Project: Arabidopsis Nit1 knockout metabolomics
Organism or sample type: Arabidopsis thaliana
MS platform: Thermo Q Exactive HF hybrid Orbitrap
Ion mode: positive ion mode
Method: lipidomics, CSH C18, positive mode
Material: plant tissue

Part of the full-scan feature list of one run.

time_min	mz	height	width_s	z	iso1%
7.42	1072.7708	1.6e6	4	1	71
7.42	859.2528	1.2e6	4	-	-
7.42	883.2510	9.0e5	3	-	-
7.43	580.5389	4.9e6	4	-	-
7.43	809.5536	2.6e6	4	1	27
7.43	840.9720	6.9e5	3	-	-
7.43	218.3977	6.7e5	4	-	-
7.44	597.5451	1.0e6	3	1	50
7.44	205.1955	9.5e5	3	-	-
7.44	764.6356	8.5e5	3	-	-
7.44	259.2424	7.6e5	3	-	-
7.44	245.2269	5.9e5	2	-	-
7.45	217.8897	5.7e6	4	2	22
7.45	747.6816	3.9e6	3	1	43
7.45	217.8965	3.7e6	4	-	-
7.45	218.1404	3.7e6	4	-	-
7.45	218.1472	2.4e6	4	-	-
7.45	162.1491	2.3e6	3	2	11
7.45	409.3836	2.2e6	3	1	34
7.45	162.1534	1.5e6	3	-	-
7.45	149.1327	1.3e6	3	-	-
7.45	674.6093	1.3e6	3	1	64
7.45	531.4933	1.2e6	3	1	25
7.45	581.5423	1.2e6	3	-	-
7.45	477.4464	1.2e6	3	-	-
7.45	191.1796	1.1e6	3	-	-
7.45	162.3999	1.1e6	4	-	-
7.45	463.4306	1.1e6	3	1	26
7.45	653.5635	1.1e6	3	1	51
7.45	273.2582	1.1e6	2	-	-
7.45	395.3678	9.8e5	7	1	24
7.45	313.2742	9.8e5	4	-	-
7.45	404.7784	9.4e5	6	-	-
7.45	203.1798	8.5e5	2	-	-
7.45	754.6506	8.3e5	3	1	75
7.45	909.5287	7.9e5	4	-	-
7.45	341.3061	7.7e5	3	-	-
7.45	543.4932	7.6e5	3	1	36
7.45	162.4041	7.2e5	4	-	-
7.45	285.2581	7.2e5	2	-	-
7.45	327.3053	6.9e5	2	-	-
7.45	720.5936	6.8e5	2	-	-
7.45	642.6042	6.5e5	4	-	-
7.45	163.1484	6.3e5	3	-	-
7.45	407.3677	6.2e5	2	-	-
7.45	421.3836	6.1e5	2	-	-
7.45	873.6864	6.0e5	2	-	-
7.45	685.6652	5.6e5	5	-	-
7.45	870.5669	5.6e5	3	-	-
7.46	716.6411	2.4e6	5	1	46
7.46	341.3208	1.8e6	3	1	32
7.46	217.1954	1.3e6	3	-	-
7.46	657.5826	1.2e6	3	1	57
7.46	189.1641	1.0e6	3	-	-
7.46	209.0811	9.5e5	7	-	-
7.46	593.2773	8.2e5	2	-	-
7.46	257.2267	7.1e5	2	-	-
7.46	393.3523	6.8e5	2	-	-
7.46	353.3210	6.6e5	2	-	-
7.46	231.2110	6.3e5	2	-	-
7.46	177.1642	6.3e5	4	-	-
7.46	573.4886	6.5e5	2	-	-
7.47	816.7238	1.2e6	5	1	66
7.47	214.1015	1.1e6	3	-	-
7.48	141.0006	3.9e6	41	-	-
7.51	870.6964	2.7e6	4	1	56
7.51	721.5966	2.7e6	5	1	43
7.51	1046.7734	1.8e6	4	1	61
7.51	798.7136	1.1e6	3	1	49
7.51	789.6139	9.8e5	5	1	51
7.51	810.6779	9.7e5	3	-	-
7.51	640.5885	6.5e5	6	1	39
7.51	803.6701	6.0e5	2	1	47
7.51	1026.7747	5.7e5	3	1	57
7.52	1051.7286	3.1e6	3	1	60
7.52	666.6049	1.5e6	3	1	51
7.52	830.6675	1.4e6	3	1	66
7.52	763.6767	1.3e6	3	1	56
7.52	1007.7190	9.7e5	3	1	65
7.52	714.6385	9.5e5	4	1	49
7.52	281.1654	9.4e5	52	-	-
7.52	671.5599	9.0e5	3	1	32
7.52	678.5832	8.6e5	3	1	35
7.52	1002.7622	6.4e5	3	1	78
7.52	835.6222	5.7e5	3	1	54
7.52	692.6566	2.4e6	4	1	55
7.52	647.4600	2.1e6	4	1	47
7.52	646.5933	1.8e6	5	1	46
7.52	595.4731	7.2e5	4	1	41
7.54	654.6406	6.3e5	4	-	-
7.54	214.1057	5.7e5	14	-	-
7.54	325.2210	6.1e5	11	-	-
7.55	699.6454	6.6e5	4	1	68
7.56	680.5989	3.9e6	4	1	54
7.56	163.1331	1.7e6	2	-	-
7.56	739.6382	8.1e5	4	1	68
7.56	734.6816	5.9e5	4	-	-
7.56	685.5544	5.6e5	4	1	54
7.57	688.6229	4.7e6	4	1	53
7.57	744.5940	1.1e6	4	1	63
